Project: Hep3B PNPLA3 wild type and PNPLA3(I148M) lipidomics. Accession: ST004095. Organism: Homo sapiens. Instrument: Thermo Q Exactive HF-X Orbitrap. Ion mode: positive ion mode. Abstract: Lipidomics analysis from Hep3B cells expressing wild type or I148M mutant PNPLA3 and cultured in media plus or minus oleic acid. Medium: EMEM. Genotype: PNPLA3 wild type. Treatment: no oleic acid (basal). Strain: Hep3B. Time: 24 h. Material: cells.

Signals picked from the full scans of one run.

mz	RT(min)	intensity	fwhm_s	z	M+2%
815.6993	17.35	2.1e8	15	1	14
837.6810	17.35	1.7e7	12	1	14
636.6282	17.42	1.7e7	6	1	10
618.6177	17.42	1.5e7	6	1	-
658.6106	17.44	1.4e7	6	1	10
1266.1300	17.49	9.8e6	6	1	46
634.6493	17.59	1.4e7	5	1	12
608.6337	17.73	1.1e7	6	1	9
650.6440	17.90	1.4e8	4	1	12
632.6335	17.90	1.1e8	4	1	29
672.6260	17.90	4.7e7	6	1	10
694.6813	17.90	1.1e7	6	1	11
830.6628	18.08	1.0e7	7	1	16
812.6547	18.17	1.9e7	6	1	16
795.6281	18.17	8.2e6	6	1	20
1414.9738	18.33	1.3e7	10	1	38
738.6600	18.34	1.0e7	9	1	16
764.6756	18.39	1.2e7	18	1	18
1440.9893	18.42	1.5e7	10	1	41
882.7328	18.51	3.4e7	5	1	23
1467.0048	18.53	9.5e6	9	1	-
636.6650	18.60	2.0e7	5	1	11
1390.9748	18.65	1.2e7	12	1	37
1416.9897	18.72	3.0e7	11	1	40
790.6915	18.72	8.9e6	27	1	-
866.7229	18.74	1.7e7	7	1	-
840.7071	18.75	1.7e7	5	1	-
892.7384	18.77	9.8e6	12	1	-
383.3305	18.80	1.0e7	5	1	-
1443.0054	18.81	4.3e7	9	1	42
1424.3906	18.84	8.6e6	4	1	-
1469.0207	18.90	2.6e7	10	1	43
816.7065	18.98	2.0e7	7	1	-
842.7223	18.98	1.8e7	9	1	-
797.6618	19.05	1.5e7	13	1	16
521.4558	19.05	1.2e7	7	1	-
792.7066	19.06	1.6e8	12	1	19
766.6911	19.08	1.8e8	7	1	15
771.6462	19.08	1.7e7	9	1	15
495.4403	19.08	1.0e7	5	1	5
740.6754	19.09	7.1e7	5	1	14
1498.4080	19.09	9.4e6	4	1	-
918.7533	19.09	8.9e6	6	1	-
968.7690	19.11	1.4e7	5	1	37
1419.0042	19.13	2.4e7	12	1	41
818.7222	19.15	8.5e7	25	1	-
1445.0199	19.17	5.2e7	11	1	41
823.6776	19.17	7.9e6	20	1	-
868.7378	19.20	4.4e7	7	1	-
842.7221	19.20	2.9e7	5	1	-
1471.0355	19.26	3.9e7	11	1	43
880.7166	19.27	1.2e8	4	1	21
863.6903	19.27	3.9e7	4	1	23
907.7265	19.27	1.4e7	5	1	24
885.6718	19.27	8.8e6	4	1	22
970.7847	19.29	1.6e7	8	1	32
944.7691	19.32	2.9e7	5	1	-
1572.4277	19.33	9.3e6	4	1	-
920.7692	19.37	7.2e7	7	1	-
806.7225	19.37	5.9e7	9	1	18
894.7537	19.39	1.4e8	7	1	-
780.7068	19.39	6.1e7	6	1	15
868.7381	19.40	1.0e8	5	1	-
832.7382	19.40	2.8e7	17	1	22
899.7091	19.40	1.1e7	8	1	-
873.6929	19.40	8.5e6	5	1	-
754.6913	19.42	1.4e7	5	1	17
946.7850	19.48	2.7e7	10	1	-
882.7542	19.49	9.1e6	14	1	-
858.7540	19.51	1.3e7	13	1	-
1421.0201	19.54	1.1e7	12	1	39
972.8005	19.54	8.2e6	18	1	-
896.7694	19.60	1.2e8	6	1	27
1447.0360	19.60	2.2e7	11	1	41
1473.0514	19.60	1.8e7	8	1	41
875.7089	19.60	1.3e7	6	1	22
901.7239	19.60	9.1e6	6	1	25
849.6937	19.60	8.6e6	4	1	-
870.7539	19.61	1.7e8	6	1	22
844.7383	19.61	1.1e8	5	1	-
825.6934	19.65	2.2e7	16	1	16
876.7633	19.65	8.3e6	14	1	24
575.5027	19.67	2.8e7	6	1	-
1649.4580	19.67	1.2e7	11	1	61
820.7380	19.68	7.7e8	11	1	17
1597.4271	19.68	3.6e7	5	1	63
1623.4428	19.68	2.5e7	7	1	64
908.7695	19.68	1.2e7	6	1	-
794.7224	19.70	8.7e8	6	1	16
549.4872	19.70	4.9e7	8	1	-
521.4559	19.70	3.7e7	7	1	-
1571.4114	19.70	3.1e7	4	1	60
799.6776	19.70	1.7e7	9	1	15
577.5183	19.70	1.7e7	5	1	-
850.7461	19.70	8.5e6	8	1	25
523.4718	19.71	3.9e7	5	1	4
495.4401	19.71	3.4e7	6	1	6
1545.3957	19.71	1.6e7	5	1	53
547.4714	19.71	1.6e7	11	1	-
768.7068	19.73	3.0e8	5	1	16
551.5032	19.74	1.0e7	4	1	-
872.7691	19.77	2.1e8	20	1	-
922.7848	19.77	8.6e7	6	1	26
846.7536	19.79	3.9e8	17	1	21
896.7692	19.79	1.5e8	5	1	-
851.7091	19.80	1.5e7	11	1	-
870.7536	19.82	7.6e7	5	1	-
998.8158	19.84	1.2e7	5	1	-
910.7847	19.88	2.2e7	11	1	-
782.7221	19.88	2.2e7	5	1	-
884.7690	19.89	3.0e7	5	1	-
877.7244	19.89	1.1e7	13	1	-
858.7539	19.91	1.2e7	5	-	-
972.8001	19.92	1.2e7	4	1	-
1795.4843	19.92	9.1e6	4	1	-
1423.0356	19.92	8.9e6	13	1	40
948.8005	19.93	1.4e8	4	1	-
860.7693	19.95	1.6e8	12	1	21
922.7851	19.96	3.9e8	5	1	-
834.7538	19.96	3.2e8	7	1	19
839.7091	19.96	1.1e7	11	1	19
927.7406	19.96	9.4e6	6	1	-
535.4715	19.96	8.1e6	7	1	-
808.7381	19.98	2.9e8	6	1	16
813.6933	19.98	1.1e7	7	1	24
563.5028	19.98	9.8e6	6	1	9
896.7692	20.01	2.6e8	5	1	-
782.7223	20.01	7.0e7	5	1	14
901.7245	20.01	9.4e6	5	1	-
974.8159	20.02	1.8e7	5	1	-
886.7849	20.04	6.2e7	7	1	23
936.8005	20.04	1.2e7	8	1	-
1000.8316	20.04	9.2e6	9	1	37
821.7415	20.07	2.4e7	6	-	-
950.8158	20.08	7.8e7	9	1	30
929.7558	20.11	1.7e7	5	1	21
924.8005	20.13	3.4e8	7	1	24
903.7403	20.13	1.9e7	5	1	23
898.7849	20.14	5.3e8	5	1	22
976.8310	20.14	2.2e7	4	1	25
912.7997	20.14	1.6e7	6	1	22
954.8111	20.14	7.7e6	4	1	-
796.7378	20.16	1.5e7	4	-	-
872.7693	20.17	1.7e8	5	1	-
879.7399	20.17	1.4e7	5	1	27
1755.5366	20.17	8.9e6	4	1	-
1729.5225	20.19	1.1e7	4	1	-
878.7979	20.19	8.6e6	5	-	-
874.7846	20.20	9.5e8	5	1	21
603.5338	20.20	3.0e7	5	1	11
1686.5560	20.20	2.0e7	4	1	56
829.7975	20.21	4.5e8	4	1	17
575.5027	20.21	5.4e7	13	1	-
1705.5213	20.21	5.0e7	5	1	77
1660.5363	20.21	3.8e7	4	1	72
570.5465	20.21	3.5e7	4	1	-
828.7909	20.21	3.1e7	4	-	-
853.7248	20.21	1.6e7	9	1	21
904.7945	20.21	8.1e6	15	-	-
1642.5668	20.21	7.9e6	4	1	-
848.7693	20.23	1.8e9	7	1	19
549.4871	20.23	9.9e7	8	1	-
1679.5059	20.23	8.7e7	6	1	69
1634.5206	20.23	2.5e7	4	1	70
1653.4899	20.24	1.1e8	6	1	70
577.5184	20.24	6.6e7	7	1	10
822.7538	20.26	1.5e9	7	1	17
1627.4741	20.26	9.9e7	5	1	70
827.7091	20.26	1.6e7	7	1	33
523.4715	20.28	7.9e7	6	1	9
1601.4587	20.28	6.1e7	5	1	57
796.7380	20.29	6.5e8	5	1	15
950.8159	20.29	7.5e7	5	1	23
551.5029	20.29	5.9e7	6	1	8
1575.4421	20.29	1.8e7	4	1	70
877.7945	20.32	4.1e7	7	-	-
601.5182	20.32	2.1e7	5	1	-
1731.5361	20.32	1.8e7	6	-	-
1733.5436	20.32	1.3e7	6	-	-
924.8003	20.33	9.9e7	5	1	-
898.7846	20.37	3.9e7	6	1	-
938.8157	20.37	2.3e7	8	1	22
879.7404	20.37	1.5e7	9	1	22
900.8005	20.41	3.5e8	12	1	21
810.7537	20.41	5.9e7	5	1	16
912.8002	20.41	2.6e7	7	1	-
905.7562	20.41	1.1e7	5	1	24
976.8317	20.44	1.9e7	7	1	-
893.7556	20.44	1.2e7	5	1	25
888.8005	20.46	4.1e8	5	1	22
886.7846	20.46	1.4e7	5	1	-
589.5182	20.47	2.3e7	5	1	-
867.7403	20.47	2.2e7	6	1	25
1734.5559	20.47	1.3e7	5	1	33
918.8103	20.47	9.9e6	7	1	24
862.7851	20.48	1.0e9	5	1	19
1707.5362	20.48	2.3e7	4	1	71
950.8160	20.50	5.5e7	6	1	-
563.5027	20.50	3.6e7	7	1	-
1681.5216	20.50	2.4e7	5	1	70
836.7695	20.51	7.4e8	5	1	17
1655.5057	20.51	1.9e7	4	1	67
892.7949	20.51	9.6e6	5	1	15
841.7248	20.53	1.9e7	6	1	16
537.4870	20.53	1.5e7	6	1	10
810.7536	20.54	2.1e8	4	1	17
924.8003	20.54	9.0e7	4	1	-
914.8160	20.54	4.8e7	11	1	24
1002.8477	20.56	9.1e6	5	1	-
978.8471	20.57	1.3e8	5	1	29
952.8317	20.59	4.3e8	5	1	25
957.7866	20.60	2.0e7	5	1	20
931.7724	20.62	9.4e6	5	1	20
926.8161	20.63	2.6e8	6	1	24
714.6175	20.63	2.6e7	5	1	17
940.8307	20.63	1.5e7	6	1	30
1004.8626	20.63	1.1e7	6	1	34
369.3511	20.65	3.5e7	5	1	-
907.7713	20.65	2.5e7	4	1	27
958.8402	20.65	9.6e6	4	1	-
1600.4034	20.65	9.0e6	4	-	-
902.8161	20.66	1.5e9	4	1	23
824.7686	20.66	1.9e7	4	1	-
1812.6020	20.66	1.0e7	4	1	43
603.5338	20.68	1.0e8	6	1	-
1787.5979	20.68	4.2e7	4	1	79
1761.5834	20.69	1.1e8	4	1	72
1785.5838	20.69	8.3e6	4	1	-
876.8005	20.71	2.8e9	6	1	20
1735.5681	20.71	2.2e8	4	1	73
900.8006	20.71	4.5e7	5	1	-
881.7557	20.71	2.3e7	6	1	19
932.8245	20.71	8.1e6	7	1	-
869.2554	20.72	8.2e6	6	-	-
884.4439	20.72	7.9e6	6	-	-
1709.5526	20.74	2.2e8	4	1	75
577.5183	20.75	2.0e8	7	1	10
858.0881	20.75	1.1e7	4	-	-
843.5726	20.75	1.1e7	4	-	-
605.5453	20.75	9.6e6	12	-	-
850.7850	20.76	2.5e9	5	1	18
1683.5370	20.76	2.0e8	4	1	73
855.7404	20.76	1.6e7	9	1	24
1657.5212	20.78	1.3e8	4	1	72
551.5027	20.79	1.4e8	6	1	11
824.7695	20.81	1.2e9	5	1	17
1631.5058	20.81	7.0e7	4	1	67
549.4873	20.81	1.0e7	7	1	-
523.4715	20.81	9.6e6	4	1	-
829.7246	20.82	1.7e7	5	1	-
880.7949	20.82	8.9e6	5	1	-
952.8314	20.84	2.3e7	5	1	-
966.8474	20.84	9.8e6	5	1	-
881.7556	20.87	1.3e7	5	-	-
926.8157	20.87	9.3e6	5	1	-
940.8310	20.88	1.1e7	6	1	-
928.8315	20.90	1.5e8	8	1	23
916.8318	20.91	2.5e8	5	1	24
838.7849	20.91	1.0e8	5	1	17
954.8473	20.91	9.7e7	7	1	-
369.3511	20.91	2.8e7	4	1	-
690.6178	20.91	1.0e7	4	1	-
890.8163	20.94	8.1e8	5	1	21
895.7717	20.94	2.5e7	6	1	19
1763.5992	20.94	1.4e7	4	1	98
617.5496	20.94	1.1e7	5	1	15
914.8159	20.94	8.7e6	4	1	-
591.5340	20.96	2.7e7	7	1	8
943.8492	20.96	1.3e7	15	1	-
946.8405	20.96	1.1e7	4	1	16
1737.5843	20.97	2.0e7	4	1	68
864.8006	21.00	8.0e8	6	1	20
869.7559	21.00	2.8e7	6	1	17
1711.5681	21.00	1.8e7	5	1	71
920.8251	21.00	1.1e7	5	1	24
1006.8784	21.02	2.3e7	11	-	-
565.5183	21.02	2.0e7	5	1	8
838.7849	21.03	3.3e8	5	1	18
843.7403	21.03	1.5e7	5	1	16
952.8319	21.03	1.5e7	5	1	-
980.8629	21.06	8.8e7	7	1	28
1007.8815	21.06	1.7e7	11	1	14
369.3511	21.08	2.6e7	4	1	-
742.6488	21.08	2.3e7	4	1	15
942.8470	21.08	1.7e7	15	-	-
935.8028	21.11	2.1e7	4	1	24
986.8725	21.11	9.0e6	4	1	23
930.8474	21.12	7.5e8	5	1	24
957.8624	21.12	3.0e7	7	1	13
1843.6618	21.12	1.4e7	4	1	82
1817.6472	21.15	3.3e7	4	1	101
631.5649	21.15	2.7e7	6	1	16
909.7875	21.15	2.6e7	6	1	23
960.8561	21.15	1.3e7	5	1	23
904.8317	21.16	1.8e9	5	1	21
1791.6311	21.16	7.9e7	4	1	76
605.5494	21.18	6.4e7	7	1	11
928.8312	21.18	2.8e7	5	1	-
603.5340	21.18	1.7e7	8	1	-
1765.6148	21.19	7.5e7	5	1	77
878.8161	21.22	2.2e9	5	1	20
1739.5991	21.22	1.1e8	4	1	77
577.5182	21.22	5.9e7	8	1	-
883.7708	21.22	2.9e7	6	1	20
934.8416	21.22	1.1e7	5	1	35
1745.5569	21.22	9.1e6	4	1	-
579.5340	21.25	8.1e7	7	1	9
1713.5839	21.25	6.2e7	4	1	75
852.8007	21.27	1.3e9	5	1	19
1687.5682	21.27	4.5e7	4	1	79
551.5027	21.27	4.4e7	5	1	9
857.7558	21.28	2.9e7	5	1	22
908.8249	21.28	1.2e7	4	1	15
873.7294	21.28	7.8e6	5	1	-
1315.2020	21.30	8.8e6	4	1	50
666.6181	21.31	3.4e7	6	1	15
983.8784	21.31	2.5e7	21	-	-
982.8786	21.31	2.4e7	9	-	-
1263.1706	21.31	1.9e7	5	1	46
369.3511	21.33	2.3e8	5	1	4
1211.1392	21.33	2.5e7	4	1	45
692.6332	21.33	1.9e7	5	1	14
1807.6926	21.33	1.2e7	4	1	101
944.8631	21.34	6.2e7	6	1	26
956.8632	21.36	3.4e7	11	-	-
918.8478	21.37	2.6e8	6	1	22
866.8163	21.37	6.7e7	5	1	19
923.8029	21.37	1.2e7	5	1	19
718.6485	21.39	1.8e7	5	1	13
892.8322	21.43	3.2e8	5	1	20
897.7872	21.43	1.9e7	5	1	22
948.8575	21.43	7.7e6	5	1	27
866.8166	21.48	1.5e8	4	1	20
871.7719	21.48	8.5e6	4	1	20
1008.8942	21.49	1.4e7	13	1	-
1291.2023	21.51	1.2e7	5	1	43
369.3512	21.52	1.5e8	6	1	4
984.8920	21.52	3.0e7	13	1	28
1381.2494	21.52	1.1e7	5	1	62
749.6198	21.52	8.5e6	5	1	15
744.6646	21.54	1.5e8	5	1	16
1471.2953	21.54	2.6e7	4	1	65
958.8788	21.55	2.6e8	5	1	26
963.8340	21.55	8.2e6	5	1	24
685.6236	21.57	1.8e7	254	1	-
681.6497	21.57	1.4e7	58	-	-
932.8632	21.58	6.8e8	6	1	23
937.8182	21.58	2.2e7	6	1	24
770.6801	21.58	2.1e7	4	1	18
988.8884	21.58	1.0e7	6	1	27
1847.6930	21.58	9.0e6	5	1	87
701.6182	21.62	4.1e7	60	1	14
605.5493	21.62	1.7e7	6	1	-
633.5806	21.62	1.7e7	6	1	14
1821.6782	21.62	1.2e7	5	1	87
906.8475	21.64	8.3e8	6	1	22
911.8024	21.64	3.0e7	6	1	22
1795.6617	21.64	2.0e7	4	1	73
962.8721	21.64	1.5e7	5	1	21
1769.6455	21.67	1.3e7	4	1	82
579.5339	21.68	2.5e7	4	1	10
885.7869	21.68	2.3e7	4	1	18
607.5652	21.68	1.9e7	5	1	9
1743.6292	21.68	1.0e7	3	1	-
936.8571	21.68	1.0e7	4	1	-
880.8318	21.70	6.3e8	4	1	20
1333.3205	21.73	1.5e8	4	1	47
972.8938	21.73	1.4e7	6	1	25
1990.9678	21.73	9.7e6	4	1	76
675.6769	21.74	8.2e7	4	1	12
1983.9242	21.74	2.1e7	4	1	90
1332.3143	21.74	1.5e7	4	-	-
1026.9940	21.74	1.4e7	4	1	35
1326.2769	21.76	2.2e8	5	1	48
1325.2703	21.76	1.5e7	4	-	-
257.2260	21.76	1.3e7	6	1	-
369.3510	21.77	1.2e9	6	1	5
668.6332	21.77	1.4e8	6	1	12
946.8785	21.77	3.2e7	8	1	25
1976.8799	21.77	3.0e7	5	1	107
1019.9506	21.77	2.3e7	5	1	27
243.2104	21.77	1.4e7	5	1	-
287.2729	21.77	1.0e7	6	1	-
215.1792	21.77	8.8e6	5	1	-
259.2417	21.77	8.1e6	7	1	-
1319.2335	21.79	2.5e8	5	1	49
1969.8335	21.79	3.9e7	4	1	106
1302.2052	21.79	9.2e6	5	1	46
1345.2488	21.82	9.7e6	5	1	57
920.8630	21.83	4.7e7	5	1	20
694.6487	21.83	9.1e6	6	1	22
1293.2178	21.85	4.2e7	4	1	49
720.6645	21.85	9.9e6	4	1	12
1917.8031	21.86	1.2e7	4	1	-
1267.2024	21.89	1.5e8	5	1	46
1891.7874	21.89	7.8e7	5	1	100
642.6177	21.89	2.7e7	5	1	14
1250.1757	21.89	1.9e7	5	1	40
383.3667	21.89	1.1e7	8	1	6
746.6811	21.91	6.6e7	5	1	15
